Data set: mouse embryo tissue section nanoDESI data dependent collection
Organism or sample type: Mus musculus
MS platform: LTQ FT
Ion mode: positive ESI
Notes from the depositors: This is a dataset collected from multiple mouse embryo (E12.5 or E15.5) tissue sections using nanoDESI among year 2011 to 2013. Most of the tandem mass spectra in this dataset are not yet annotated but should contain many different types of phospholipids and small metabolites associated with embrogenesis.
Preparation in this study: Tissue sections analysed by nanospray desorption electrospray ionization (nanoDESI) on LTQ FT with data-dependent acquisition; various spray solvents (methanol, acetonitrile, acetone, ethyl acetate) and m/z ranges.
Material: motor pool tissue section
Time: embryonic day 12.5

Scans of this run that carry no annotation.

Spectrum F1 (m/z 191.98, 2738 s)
<mz_array>63.0071 114.1327 123.0014 124.0270 134.0085 150.0731 172.9704 173.9902 175.0554</mz_array>
<intensity_array>5 7 100 7 4 4 30 88 19</intensity_array>

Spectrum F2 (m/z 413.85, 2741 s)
<mz_array>170.9571 189.0948 301.1476 302.1965</mz_array>
<intensity_array>9 11 100 18</intensity_array>

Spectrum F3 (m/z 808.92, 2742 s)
<mz_array>603.5654 624.8210 625.5902 626.5721 748.6833 749.4956 750.5131</mz_array>
<intensity_array>4 4 31 14 23 100 40</intensity_array>

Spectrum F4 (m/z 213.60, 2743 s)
<mz_array>83.0542 85.0056 99.0749 113.9349 116.1560 127.1633 129.1232 134.9943 137.0042 138.9779 153.0979 154.9953 163.0541 167.0050 168.1099 169.0467 178.1831 181.0435 182.1107 183.1487 195.0854 196.0898</mz_array>
<intensity_array>7 8 5 12 4 5 37 9 6 18 23 6 5 9 6 18 4 100 11 13 49 35</intensity_array>

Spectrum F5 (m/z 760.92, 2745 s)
<mz_array>477.3307 478.5209 479.4692 503.4827 504.4503 505.5660 517.3556 522.4955 531.7084 576.6807 619.3690 692.3689 699.7767 700.4814 701.5444 702.6327 717.3496 718.5593 727.6458 728.7837 729.7678 744.8097</mz_array>
<intensity_array>4 13 6 5 10 8 5 6 10 13 4 4 41 100 32 5 10 6 11 5 24 5</intensity_array>

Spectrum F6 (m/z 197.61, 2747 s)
<mz_array>82.9042 110.9694 113.1397 121.8860 123.0254 124.9924 130.0532 137.1401 138.0663 139.0847 150.9789 152.1358 153.1480 154.1911 156.1647 163.0773 165.0800 166.1193 169.0744 179.0325 179.9961 181.0041</mz_array>
<intensity_array>10 12 17 9 19 24 5 12 13 58 7 13 7 12 8 4 30 8 4 100 35 12</intensity_array>

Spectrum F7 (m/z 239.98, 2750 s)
<mz_array>111.0985 112.9232 135.0885 151.1420 153.1314 163.1427 164.9283 167.0524 171.0704 179.0161 179.9987 181.0311 181.9569 193.0795 193.9751 195.0188 196.0516 203.1700 207.1086 208.1666 221.1175 222.1354</mz_array>
<intensity_array>11 6 19 8 57 8 5 23 5 11 7 13 4 10 7 100 15 4 40 7 23 16</intensity_array>

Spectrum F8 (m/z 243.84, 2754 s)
<mz_array>82.9760 106.9323 112.0328 141.0526 145.1656 154.0338 155.1258 156.0705 156.9022 165.0685 169.0585 174.9209 176.1315 183.1292 185.0216 186.0693 197.0751 198.8684 208.1350 211.1395 225.0901 226.2745</mz_array>
<intensity_array>10 26 6 6 4 4 14 4 4 3 8 100 16 6 27 20 7 46 3 15 11 11</intensity_array>

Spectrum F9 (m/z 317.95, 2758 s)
<mz_array>167.1617 170.0628 182.0711 183.1091 186.0536 191.0728 192.1636 205.1406 228.1789 248.8920 250.0070 256.2810 259.0648 260.2445 261.1852 270.9713 274.1993 275.1777 281.1983 285.3214 299.1160 300.2818</mz_array>
<intensity_array>50 38 8 5 11 18 6 6 26 18 7 100 7 5 6 27 25 7 8 13 16 16</intensity_array>

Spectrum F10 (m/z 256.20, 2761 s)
<mz_array>120.0358 125.0268 139.1846 166.1144 169.1667 181.1670 182.2365 188.0234 193.0924 197.1377 208.9892 210.1637 211.1346 212.0777 213.2032 223.0402 224.1614 226.2366 227.0919 237.1802 238.1814 239.1470</mz_array>
<intensity_array>62 17 13 13 30 24 13 100 13 16 33 36 38 32 77 76 77 14 21 34 69 28</intensity_array>

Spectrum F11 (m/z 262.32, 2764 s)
<mz_array>134.1254 136.0263 150.0307 151.0358 189.1348 194.0861 200.2270 201.1266 202.1974 203.0451 203.9424 205.1439 215.9440 217.1368 218.1228 223.9089 225.9650 229.1627 230.2636 243.2800 244.2359 245.0550</mz_array>
<intensity_array>21 37 99 14 18 54 57 58 40 32 20 22 100 29 29 18 18 15 20 57 49 15</intensity_array>

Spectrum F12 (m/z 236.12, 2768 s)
<mz_array>99.0172 119.9649 120.9258 133.1436 138.0662 148.0544 150.9971 162.9464 165.9818 167.9863 175.1591 176.1102 177.0536 178.1518 190.1285 193.2017 200.1392 203.2295 207.1720 217.2616 218.1064 219.0383</mz_array>
<intensity_array>9 10 17 15 9 12 14 100 8 28 10 17 10 20 11 16 19 35 9 19 26 29</intensity_array>

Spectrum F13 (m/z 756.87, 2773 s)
<mz_array>551.6375 572.6835 573.5708 574.5972 695.6791 696.7513 697.5186 698.4457</mz_array>
<intensity_array>5 10 24 9 5 49 100 31</intensity_array>

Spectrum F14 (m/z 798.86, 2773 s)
<mz_array>615.3693 738.7665 739.5198 740.4789</mz_array>
<intensity_array>5 14 100 27</intensity_array>

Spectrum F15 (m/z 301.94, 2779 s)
<mz_array>136.1178 154.1120 165.0920 167.0261 174.9965 176.0062 181.0331 191.1466 197.1327 199.0191 212.9756 227.1976 232.9954 241.2314 243.1605 245.1589 255.0954 257.1312 265.0953 269.1100 283.1776 285.3504</mz_array>
<intensity_array>9 15 18 20 15 16 14 9 18 13 11 24 100 22 16 54 98 18 10 20 38 13</intensity_array>

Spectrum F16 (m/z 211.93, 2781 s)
<mz_array>69.0089 113.9258 122.0755 123.0508 127.1414 136.0647 137.0159 139.0146 149.0883 151.0388 152.1079 165.0139 166.1696 167.0230 168.0327 176.1254 179.2210 179.9829 183.0612 193.0995 194.2118 195.2082</mz_array>
<intensity_array>14 38 17 52 35 15 13 14 18 43 27 71 26 95 17 23 65 19 16 98 100 42</intensity_array>

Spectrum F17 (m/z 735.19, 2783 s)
<mz_array>389.4191 477.7694 478.4426 479.4788 480.4264 496.3967 551.5464 591.7749 615.4972 635.2343 661.0471 671.5909 675.3745 676.5491 687.2431 688.9087 700.4078 701.6967 702.6776 703.7273 716.6141 717.3802</mz_array>
<intensity_array>5 12 19 21 8 17 8 6 7 5 6 6 34 11 9 6 23 7 54 100 5 7</intensity_array>

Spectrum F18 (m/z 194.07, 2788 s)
<mz_array>69.0643 78.9621 81.1071 115.9425 125.9334 133.1644 134.0746 135.0026 136.0373 137.0787 138.8981 147.9302 149.0485 151.1081 152.0500 153.1115 162.1303 162.9073 165.0633 175.0663 176.0442 177.0088</mz_array>
<intensity_array>16 9 9 48 9 10 24 100 33 11 7 6 37 7 10 7 10 7 10 74 71 67</intensity_array>

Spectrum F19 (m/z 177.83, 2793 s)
<mz_array>62.9079 95.0860 105.0118 116.1141 117.0456 118.0402 119.0296 120.1392 121.1402 122.1238 131.1083 132.9385 134.1299 135.0620 145.1650 149.0145 150.1413 159.0016 159.9849 161.0155</mz_array>
<intensity_array>40 8 12 4 6 22 13 23 33 4 14 24 6 15 7 86 14 52 56 100</intensity_array>

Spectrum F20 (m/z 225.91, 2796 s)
<mz_array>90.8916 97.0958 112.8891 136.9732 139.1190 141.1274 147.0351 157.1950 158.9613 162.0784 163.1697 165.0536 167.0378 179.0645 181.0426 183.0846 193.1513 195.1785 207.0505 207.9561 209.2194 210.0512</mz_array>
<intensity_array>9 7 8 4 4 30 5 4 83 19 4 16 17 5 8 100 34 9 31 16 11 9</intensity_array>

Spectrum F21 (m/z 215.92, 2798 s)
<mz_array>80.9753 84.0226 90.1090 99.1136 101.0553 116.1465 124.9916 128.1091 129.1049 135.9927 137.0904 157.1056 168.2204 169.0810 171.0766 183.1271 184.0498 184.9190 197.0628 198.1256 199.2128 200.1057</mz_array>
<intensity_array>12 100 20 7 14 12 11 9 52 87 14 37 8 26 19 61 12 9 78 99 15 10</intensity_array>

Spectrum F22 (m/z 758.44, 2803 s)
<mz_array>552.6051 573.5306 574.5134 575.5569 697.8152 698.4899 699.4592</mz_array>
<intensity_array>3 4 19 4 21 100 18</intensity_array>

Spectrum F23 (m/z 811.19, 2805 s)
<mz_array>626.5070 627.5326 628.5891 750.4789 751.4865 752.5093</mz_array>
<intensity_array>9 26 10 48 100 31</intensity_array>

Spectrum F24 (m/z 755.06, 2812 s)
<mz_array>549.4805 571.4772 572.4845 694.7549 695.4281 696.4254</mz_array>
<intensity_array>4 28 14 10 100 36</intensity_array>

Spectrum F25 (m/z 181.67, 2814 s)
<mz_array>101.0183 103.0241 122.9818 123.9897 136.0483 138.1019 163.0049 164.0535 165.0903</mz_array>
<intensity_array>5 6 100 5 9 4 11 6 26</intensity_array>

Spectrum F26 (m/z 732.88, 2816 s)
<mz_array>476.3479 477.1599 478.4290 479.4653 503.4818 517.7224 549.4438 550.7769 586.8170 655.3251 664.7866 671.6283 672.5378 673.5240 674.5793 675.7660 687.0415 699.6146 700.4744 701.6344 704.2675 715.0367</mz_array>
<intensity_array>10 14 19 12 12 9 16 12 13 10 10 14 49 100 32 14 11 48 46 99 11 13</intensity_array>

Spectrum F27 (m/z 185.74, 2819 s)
<mz_array>87.0935 107.0220 110.9893 124.9984 125.9974 127.1569 141.0897 152.9483 154.0744 157.1140 167.0327 168.0005</mz_array>
<intensity_array>3 5 3 39 45 4 4 31 3 7 100 90</intensity_array>

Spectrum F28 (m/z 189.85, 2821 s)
<mz_array>86.1126 110.9833 115.0988 121.1133 122.9323 124.1653 125.0938 127.1310 129.0987 130.0987 141.0211 143.0951 144.1543 145.1020 146.0943 147.1615 157.1863 158.0983 171.0307 172.0590 173.0031 175.0962</mz_array>
<intensity_array>7 3 5 4 5 5 4 5 4 30 3 6 82 13 7 4 8 5 10 84 100 3</intensity_array>

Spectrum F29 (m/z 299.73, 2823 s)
<mz_array>104.0682 165.0769 170.0403 179.1813 181.0445 186.0973 187.2197 211.0783 212.0058 213.0451 225.1604 231.0179 231.9445 240.9650 253.1385 255.2172 257.1755 267.1942 271.1029 272.2173 281.1068 282.2166</mz_array>
<intensity_array>4 6 5 7 8 11 5 70 4 10 32 20 4 8 15 30 5 8 100 5 18 9</intensity_array>

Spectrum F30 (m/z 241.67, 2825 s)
<mz_array>112.1169 112.9058 114.8589 123.1245 135.0262 151.0091 153.0387 155.1464 157.1281 163.1945 165.0815 168.9173 173.0886 179.0610 180.9672 182.1590 195.2129 196.2489 197.0189 209.0334 223.1507 224.0790</mz_array>
<intensity_array>23 6 6 7 10 9 24 13 6 12 5 6 26 6 53 8 16 17 23 100 66 64</intensity_array>
